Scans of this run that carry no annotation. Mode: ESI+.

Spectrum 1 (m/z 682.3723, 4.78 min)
509.184 : 9.3; 510.187 : 16.9; 566.248 : 15.2; 621.309 : 13.7; 622.311 : 100.0; 682.369 : 44.7

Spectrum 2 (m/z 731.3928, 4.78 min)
111.092 : 100.0; 184.072 : 34.9; 590.545 : 8.2; 643.278 : 8.6; 643.301 : 13.2; 722.929 : 4.1; 722.940 : 6.8; 731.385 : 93.4

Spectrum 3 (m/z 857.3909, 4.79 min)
195.036 : 21.9; 237.083 : 100.0; 672.502 : 20.8; 857.380 : 43.8

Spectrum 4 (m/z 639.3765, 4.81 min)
223.052 : 7.1; 224.056 : 4.1; 271.206 : 5.1; 272.210 : 6.4; 279.115 : 8.0; 280.119 : 6.5; 335.178 : 8.4; 336.181 : 10.7; 453.122 : 8.8; 454.125 : 13.0; 509.184 : 21.2; 510.187 : 35.6; 565.247 : 9.7; 566.249 : 41.8; 621.308 : 6.7; 622.309 : 100.0; 623.946 : 5.5

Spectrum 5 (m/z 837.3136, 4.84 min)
217.018 : 21.4; 217.103 : 4.4; 643.290 : 89.3; 719.272 : 4.2; 837.315 : 100.0

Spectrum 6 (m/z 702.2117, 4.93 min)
207.035 : 3.6; 223.064 : 15.0; 266.999 : 13.0; 281.052 : 17.1; 297.082 : 7.9; 315.094 : 3.7; 341.018 : 35.1; 355.068 : 64.9; 371.102 : 55.3; 429.086 : 46.2; 445.120 : 42.5; 519.133 : 4.1; 643.295 : 40.0; 644.300 : 21.6; 651.152 : 2.9; 667.169 : 11.5; 683.565 : 3.4; 702.212 : 100.0

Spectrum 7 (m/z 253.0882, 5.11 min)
59.063 : 42.2; 116.968 : 72.4; 134.978 : 7.3; 195.036 : 100.0; 253.090 : 12.8

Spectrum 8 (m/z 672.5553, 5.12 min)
119.085 : 14.4; 239.238 : 8.7; 240.237 : 7.1; 307.241 : 3.6; 325.261 : 3.7; 335.236 : 4.2; 385.301 : 12.6; 386.302 : 10.0; 387.305 : 7.9; 432.296 : 10.9; 432.312 : 24.0; 502.371 : 9.2; 503.367 : 10.9; 520.373 : 19.0; 521.375 : 28.5; 521.408 : 3.5; 655.449 : 59.1; 672.557 : 100.0

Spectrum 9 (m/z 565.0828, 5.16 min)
195.036 : 25.7; 268.950 : 4.5; 310.997 : 7.4; 329.007 : 14.6; 371.054 : 100.0; 565.077 : 11.6

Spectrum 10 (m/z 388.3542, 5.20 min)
59.062 : 4.2; 71.093 : 1.5; 101.059 : 7.3; 111.043 : 3.2; 111.049 : 6.8; 129.057 : 17.8; 147.067 : 10.6; 177.111 : 9.4; 194.056 : 2.6; 195.039 : 6.8; 241.180 : 3.8; 259.193 : 2.5; 371.225 : 16.9; 371.305 : 6.4; 371.323 : 36.8; 388.357 : 100.0

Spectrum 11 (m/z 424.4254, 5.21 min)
59.063 : 97.8; 133.086 : 4.5; 149.025 : 7.1; 214.990 : 4.6; 239.152 : 16.4; 407.343 : 14.3; 424.430 : 100.0

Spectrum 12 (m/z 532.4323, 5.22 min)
100.113 : 40.4; 116.971 : 10.3; 195.034 : 62.5; 265.140 : 4.4; 435.370 : 11.4; 472.282 : 8.9; 497.410 : 15.2; 532.437 : 100.0

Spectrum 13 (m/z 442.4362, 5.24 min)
59.063 : 100.0; 327.298 : 7.4; 384.321 : 18.2; 407.249 : 4.5; 442.442 : 82.2

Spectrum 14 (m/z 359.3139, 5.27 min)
196.951 : 16.2; 238.922 : 7.9; 239.004 : 6.0; 256.969 : 4.1; 299.020 : 11.1; 341.210 : 21.4; 342.096 : 100.0; 342.122 : 7.1

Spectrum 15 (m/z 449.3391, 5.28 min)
59.062 : 100.0; 116.968 : 21.9; 195.035 : 25.6; 255.004 : 37.7; 255.149 : 6.1; 262.839 : 7.7; 272.981 : 4.7; 330.945 : 5.2; 346.926 : 8.3; 359.216 : 7.2; 368.348 : 5.5; 372.976 : 14.7; 388.970 : 7.5; 388.983 : 9.4; 389.064 : 9.4; 389.091 : 5.6; 406.982 : 7.7; 431.017 : 30.9

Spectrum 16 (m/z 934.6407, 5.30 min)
415.174 : 9.0; 471.237 : 10.6; 527.300 : 18.3; 563.226 : 5.4; 581.236 : 11.0; 583.361 : 4.1; 619.287 : 6.4; 637.299 : 15.6; 639.424 : 4.5; 675.350 : 10.1; 693.361 : 21.7; 731.413 : 14.9; 749.423 : 34.2; 787.470 : 4.2; 805.487 : 12.4; 843.536 : 2.4; 861.547 : 4.6; 934.635 : 100.0

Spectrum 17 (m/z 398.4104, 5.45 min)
59.062 : 100.0; 338.966 : 4.1; 340.356 : 20.2; 398.409 : 32.0

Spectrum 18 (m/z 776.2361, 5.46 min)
207.032 : 3.9; 223.065 : 9.5; 267.003 : 7.4; 281.052 : 22.1; 297.081 : 9.6; 341.017 : 19.3; 355.070 : 50.3; 371.103 : 47.4; 389.108 : 3.5; 415.035 : 5.6; 429.085 : 24.5; 445.120 : 22.8; 503.098 : 13.0; 503.119 : 7.6; 519.146 : 6.3; 741.183 : 10.1; 741.213 : 2.8; 776.230 : 100.0

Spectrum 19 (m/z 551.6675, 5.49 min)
57.074 : 3.8; 59.063 : 21.3; 85.112 : 2.3; 89.074 : 1.6; 239.228 : 5.1; 379.291 : 3.2; 469.320 : 9.0; 516.300 : 3.8; 551.660 : 100.0

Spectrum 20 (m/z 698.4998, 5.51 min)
119.086 : 12.0; 129.060 : 1.6; 385.294 : 4.9; 519.354 : 1.9; 653.436 : 34.1; 681.426 : 3.4; 681.445 : 2.2; 698.497 : 100.0

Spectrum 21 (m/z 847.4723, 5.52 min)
195.036 : 37.2; 662.619 : 4.8; 750.583 : 100.0; 830.538 : 11.8

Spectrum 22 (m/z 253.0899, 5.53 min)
59.063 : 42.5; 116.969 : 69.9; 134.979 : 5.2; 195.036 : 100.0; 253.090 : 8.7

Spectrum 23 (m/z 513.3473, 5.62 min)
85.030 : 13.7; 379.288 : 100.0; 397.303 : 16.1; 453.323 : 10.3; 513.343 : 92.5

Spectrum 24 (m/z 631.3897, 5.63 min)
59.063 : 4.1; 195.035 : 4.3; 217.017 : 100.0; 253.088 : 11.7; 437.364 : 17.8; 532.415 : 8.0; 571.363 : 8.3; 572.373 : 5.2; 631.394 : 25.3

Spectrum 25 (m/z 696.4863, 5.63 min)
119.084 : 15.8; 133.068 : 4.1; 545.372 : 4.6; 545.397 : 4.6; 661.450 : 8.3; 679.455 : 100.0; 696.486 : 44.6

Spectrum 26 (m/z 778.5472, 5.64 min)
184.073 : 14.8; 268.997 : 1.0; 281.049 : 1.2; 355.068 : 2.5; 356.073 : 1.5; 357.069 : 1.3; 357.087 : 1.1; 371.100 : 2.2; 373.100 : 1.8; 429.087 : 1.4; 431.094 : 1.9; 447.122 : 1.4; 504.113 : 1.2; 637.520 : 2.0; 649.515 : 1.1; 679.457 : 1.9; 743.193 : 1.6; 778.542 : 100.0

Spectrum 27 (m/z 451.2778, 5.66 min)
59.062 : 37.8; 116.968 : 4.3; 195.041 : 12.4; 371.262 : 7.6; 390.952 : 7.8; 390.968 : 11.7; 391.320 : 7.8; 392.359 : 19.5; 392.385 : 7.8; 451.280 : 100.0

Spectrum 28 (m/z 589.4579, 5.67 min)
59.063 : 15.0; 195.034 : 4.6; 201.045 : 7.7; 345.203 : 3.5; 395.074 : 17.5; 427.013 : 3.7; 572.437 : 4.5; 589.460 : 100.0

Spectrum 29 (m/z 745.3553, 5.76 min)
116.968 : 8.1; 184.075 : 16.7; 195.003 : 4.0; 195.037 : 100.0; 308.293 : 50.6; 315.279 : 4.1; 432.504 : 4.8; 496.416 : 7.3; 600.500 : 5.2; 600.530 : 7.1; 601.499 : 11.8; 601.518 : 18.2; 602.485 : 16.7; 602.512 : 73.6; 602.557 : 4.2; 728.132 : 5.2; 728.563 : 51.9; 745.354 : 99.7

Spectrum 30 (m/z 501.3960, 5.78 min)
117.036 : 26.3; 195.035 : 6.7; 199.120 : 5.3; 217.135 : 6.8; 256.986 : 5.0; 341.310 : 40.0; 375.981 : 4.7; 396.994 : 6.7; 409.360 : 9.5; 427.353 : 8.0; 483.388 : 100.0; 501.398 : 22.6

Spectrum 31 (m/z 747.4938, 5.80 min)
148.998 : 2.8; 184.073 : 7.8; 185.074 : 1.2; 195.037 : 1.3; 308.291 : 2.8; 309.297 : 1.5; 310.298 : 2.1; 465.339 : 1.3; 553.383 : 1.7; 562.526 : 4.6; 576.503 : 3.6; 604.527 : 2.4; 606.555 : 1.6; 621.481 : 24.8; 729.599 : 2.0; 730.550 : 3.4; 730.595 : 1.8; 747.491 : 100.0

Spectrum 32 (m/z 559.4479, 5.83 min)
59.063 : 56.4; 445.979 : 12.8; 559.445 : 100.0

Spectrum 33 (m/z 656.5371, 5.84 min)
59.062 : 11.8; 195.035 : 3.8; 252.985 : 3.6; 281.003 : 1.6; 281.016 : 2.4; 282.283 : 4.9; 309.046 : 8.9; 337.081 : 3.0; 351.127 : 1.8; 564.539 : 1.5; 579.335 : 2.3; 591.364 : 27.9; 603.418 : 1.6; 621.391 : 1.6; 621.436 : 8.0; 639.423 : 1.6; 639.435 : 9.8; 656.535 : 100.0

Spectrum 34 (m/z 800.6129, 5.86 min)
100.113 : 4.8; 247.239 : 3.1; 265.254 : 4.2; 601.598 : 3.6; 603.534 : 74.7; 615.542 : 17.1; 620.594 : 3.6; 800.621 : 100.0

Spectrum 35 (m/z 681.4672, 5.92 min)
59.063 : 3.0; 116.966 : 1.1; 119.085 : 23.3; 195.035 : 7.4; 413.322 : 4.0; 427.015 : 2.6; 529.398 : 3.3; 543.339 : 1.0; 547.393 : 6.0; 561.382 : 5.2; 583.460 : 2.7; 621.026 : 2.4; 621.304 : 1.5; 623.485 : 2.5; 664.357 : 1.5; 664.453 : 3.3; 679.262 : 1.2; 681.474 : 100.0

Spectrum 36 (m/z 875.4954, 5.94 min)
116.968 : 4.0; 195.036 : 69.5; 603.534 : 18.1; 690.643 : 13.8; 788.540 : 11.7; 875.499 : 100.0

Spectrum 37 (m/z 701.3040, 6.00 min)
184.075 : 100.0; 684.497 : 45.7

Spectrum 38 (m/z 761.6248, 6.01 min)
184.073 : 47.6; 703.573 : 100.0

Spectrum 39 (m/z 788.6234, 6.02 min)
184.073 : 8.6; 603.532 : 100.0; 647.502 : 12.5; 788.613 : 14.8

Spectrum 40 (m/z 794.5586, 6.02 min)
184.073 : 17.2; 365.306 : 5.3; 370.361 : 5.1; 446.987 : 5.3; 577.512 : 5.3; 578.531 : 6.1; 603.535 : 65.1; 605.523 : 6.6; 647.504 : 6.8; 651.530 : 100.0; 653.551 : 15.3; 671.274 : 4.9; 699.267 : 30.9; 711.318 : 5.9; 736.577 : 6.4; 759.363 : 12.2; 777.530 : 5.2; 777.559 : 15.7

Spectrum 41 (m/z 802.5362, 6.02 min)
184.075 : 16.6; 282.281 : 7.5; 339.291 : 8.6; 462.346 : 11.6; 603.535 : 100.0; 617.546 : 12.4; 619.475 : 17.7; 622.602 : 4.4; 703.572 : 17.6; 710.582 : 13.4; 743.465 : 20.6; 744.559 : 4.4; 744.579 : 5.3; 800.012 : 10.9

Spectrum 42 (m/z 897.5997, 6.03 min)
184.072 : 19.3; 703.571 : 100.0

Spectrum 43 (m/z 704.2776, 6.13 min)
184.074 : 100.0; 185.077 : 15.9

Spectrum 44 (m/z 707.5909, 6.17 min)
125.001 : 7.7; 184.074 : 100.0; 185.077 : 42.7; 705.274 : 6.3

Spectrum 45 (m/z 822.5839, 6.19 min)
184.074 : 13.7; 387.294 : 5.1; 467.361 : 1.0; 510.354 : 0.7; 549.477 : 0.9; 623.494 : 0.8; 637.554 : 15.4; 664.478 : 0.8; 679.562 : 0.7; 707.538 : 0.8; 764.536 : 1.2; 804.571 : 1.9; 805.569 : 0.6; 822.594 : 100.0

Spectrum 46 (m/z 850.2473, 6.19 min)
221.086 : 1.7; 223.065 : 3.5; 266.999 : 3.7; 281.052 : 9.0; 297.084 : 3.8; 341.019 : 10.9; 355.071 : 41.9; 371.102 : 32.9; 415.036 : 1.9; 429.088 : 16.0; 445.121 : 18.8; 503.106 : 6.0; 519.144 : 3.3; 577.129 : 2.4; 815.214 : 16.0; 850.251 : 100.0

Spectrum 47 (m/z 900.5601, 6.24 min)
184.074 : 12.2; 706.537 : 100.0; 732.551 : 6.1; 900.561 : 34.1

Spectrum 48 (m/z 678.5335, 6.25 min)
124.999 : 1.2; 184.074 : 23.2; 285.245 : 7.4; 331.219 : 2.4; 405.268 : 3.9; 481.465 : 12.5; 499.467 : 11.2; 499.489 : 1.6; 563.516 : 2.1; 661.497 : 9.7; 678.543 : 100.0

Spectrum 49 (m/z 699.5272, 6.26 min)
119.086 : 19.3; 120.089 : 4.9; 682.475 : 100.0

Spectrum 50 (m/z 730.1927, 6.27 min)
184.074 : 100.0; 185.077 : 7.5

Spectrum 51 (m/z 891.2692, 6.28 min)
59.062 : 7.4; 605.539 : 5.8; 606.540 : 7.1; 607.549 : 7.1; 613.566 : 5.8; 614.560 : 37.6; 705.576 : 8.9; 706.584 : 30.1; 790.570 : 6.6; 790.663 : 12.8; 791.663 : 36.9; 792.663 : 18.9; 793.629 : 9.0; 793.667 : 40.4; 810.681 : 7.6; 831.535 : 13.3; 833.587 : 17.8; 891.270 : 100.0

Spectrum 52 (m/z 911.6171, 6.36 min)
184.072 : 16.6; 717.590 : 100.0; 911.615 : 18.1

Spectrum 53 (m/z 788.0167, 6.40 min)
184.074 : 23.2; 603.534 : 100.0; 729.602 : 4.5

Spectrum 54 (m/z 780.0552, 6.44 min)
146.981 : 6.5; 184.073 : 66.5; 185.075 : 9.6; 575.498 : 11.7; 594.546 : 4.4; 597.484 : 27.8; 605.549 : 7.3; 605.585 : 4.1; 606.549 : 5.5; 721.475 : 35.0; 721.555 : 24.1; 722.555 : 5.4; 758.570 : 69.1; 759.568 : 100.0; 760.572 : 48.0

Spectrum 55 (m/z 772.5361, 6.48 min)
59.063 : 6.4; 184.074 : 17.7; 264.268 : 6.6; 336.291 : 19.3; 339.291 : 100.0; 383.257 : 12.1; 385.274 : 28.3; 388.264 : 13.6; 434.265 : 4.8; 516.526 : 5.1; 587.534 : 9.0; 629.550 : 96.4; 631.513 : 13.8; 631.555 : 10.6; 696.576 : 23.3; 732.561 : 5.2; 754.617 : 14.1; 755.564 : 8.2

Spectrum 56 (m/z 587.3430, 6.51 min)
195.036 : 11.0; 247.069 : 7.9; 427.251 : 100.0; 569.323 : 19.8

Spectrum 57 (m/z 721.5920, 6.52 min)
184.074 : 79.5; 185.077 : 14.4; 285.243 : 31.9; 286.246 : 23.3; 313.275 : 34.7; 314.277 : 30.2; 523.472 : 24.4; 524.475 : 100.0; 541.485 : 5.7; 542.486 : 27.3

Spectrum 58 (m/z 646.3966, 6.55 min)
59.063 : 93.6; 100.114 : 8.1; 195.035 : 16.1; 264.271 : 46.2; 264.292 : 8.1; 336.249 : 9.2; 389.140 : 9.9; 499.422 : 13.3; 499.438 : 42.6; 553.332 : 8.8; 611.459 : 12.4; 611.487 : 34.7; 628.506 : 24.3; 628.593 : 34.4; 628.624 : 15.7; 629.465 : 12.5; 629.491 : 18.8; 646.400 : 100.0

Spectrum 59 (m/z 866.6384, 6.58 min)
184.074 : 11.0; 681.579 : 29.5; 808.583 : 100.0

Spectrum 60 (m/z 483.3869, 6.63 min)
117.037 : 23.4; 143.091 : 1.2; 199.114 : 3.5; 283.186 : 1.6; 340.285 : 2.0; 409.349 : 27.0; 427.361 : 6.8; 481.845 : 1.3; 483.387 : 100.0

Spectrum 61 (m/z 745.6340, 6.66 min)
264.268 : 15.3; 265.271 : 11.7; 535.526 : 6.6; 546.523 : 6.5; 547.526 : 35.0; 549.541 : 4.5; 564.533 : 6.8; 565.537 : 37.6; 727.588 : 100.0

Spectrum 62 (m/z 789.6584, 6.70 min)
184.073 : 25.7; 731.604 : 100.0

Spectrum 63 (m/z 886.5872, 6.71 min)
184.073 : 15.1; 692.550 : 100.0; 806.647 : 39.5; 886.586 : 33.8

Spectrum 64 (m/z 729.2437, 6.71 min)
59.062 : 10.6; 184.075 : 34.1; 252.267 : 9.2; 264.270 : 62.1; 265.286 : 16.5; 282.281 : 9.7; 283.279 : 7.3; 531.525 : 26.7; 548.533 : 46.2; 549.536 : 10.2; 549.556 : 45.8; 566.526 : 17.2; 567.543 : 24.1; 710.577 : 19.3; 710.615 : 7.7; 711.567 : 22.6; 711.594 : 100.0

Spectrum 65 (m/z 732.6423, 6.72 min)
125.000 : 4.4; 184.073 : 100.0; 185.076 : 30.1; 714.598 : 7.7; 730.257 : 5.1

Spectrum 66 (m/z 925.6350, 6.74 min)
184.073 : 17.2; 631.620 : 12.5; 731.605 : 100.0; 793.673 : 69.4; 811.682 : 27.1; 891.641 : 53.3; 925.630 : 20.3

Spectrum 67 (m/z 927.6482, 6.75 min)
184.073 : 22.4; 185.079 : 4.5; 356.070 : 4.6; 732.548 : 4.2; 732.613 : 27.0; 733.554 : 37.2; 733.610 : 100.0; 734.574 : 4.3; 735.569 : 7.9; 793.676 : 29.8; 795.679 : 29.6; 811.686 : 7.8; 813.687 : 10.2; 892.217 : 5.5; 893.641 : 52.2

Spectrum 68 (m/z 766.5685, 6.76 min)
184.074 : 16.7; 625.519 : 41.4; 766.568 : 100.0

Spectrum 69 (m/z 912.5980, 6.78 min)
184.074 : 11.1; 718.573 : 100.0; 832.662 : 11.0; 912.603 : 25.7

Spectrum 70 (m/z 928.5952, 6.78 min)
184.074 : 10.7; 734.568 : 100.0; 928.596 : 22.7

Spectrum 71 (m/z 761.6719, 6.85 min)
86.098 : 4.2; 125.001 : 10.6; 184.073 : 100.0; 184.851 : 4.8; 184.963 : 6.2; 185.076 : 36.7; 497.343 : 4.8; 759.146 : 17.8

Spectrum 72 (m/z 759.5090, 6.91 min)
184.073 : 60.7; 185.076 : 8.7; 264.269 : 10.2; 265.272 : 8.0; 549.545 : 4.8; 560.540 : 5.2; 561.543 : 28.4; 578.547 : 6.7; 579.553 : 32.8; 605.548 : 5.2; 741.604 : 100.0

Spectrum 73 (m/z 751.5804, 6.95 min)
203.179 : 5.1; 269.227 : 4.3; 293.303 : 4.2; 361.273 : 91.6; 362.277 : 100.0; 387.289 : 7.8; 388.292 : 11.2; 390.277 : 62.2; 391.281 : 59.7; 484.282 : 7.1; 485.286 : 11.4; 609.522 : 5.7; 610.525 : 80.9; 733.536 : 9.0

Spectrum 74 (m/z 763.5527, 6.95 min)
184.074 : 100.0; 185.077 : 43.9; 186.078 : 32.0; 187.081 : 4.3; 385.272 : 4.7; 386.276 : 5.9; 761.144 : 6.6

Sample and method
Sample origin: Mus musculus
This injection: time: 36 weeks of age; strain: BTBR; material: sciatic nerve; genotype: ob/+ heterozygote; treatment: control diet; method: QTOF positive mode
Study: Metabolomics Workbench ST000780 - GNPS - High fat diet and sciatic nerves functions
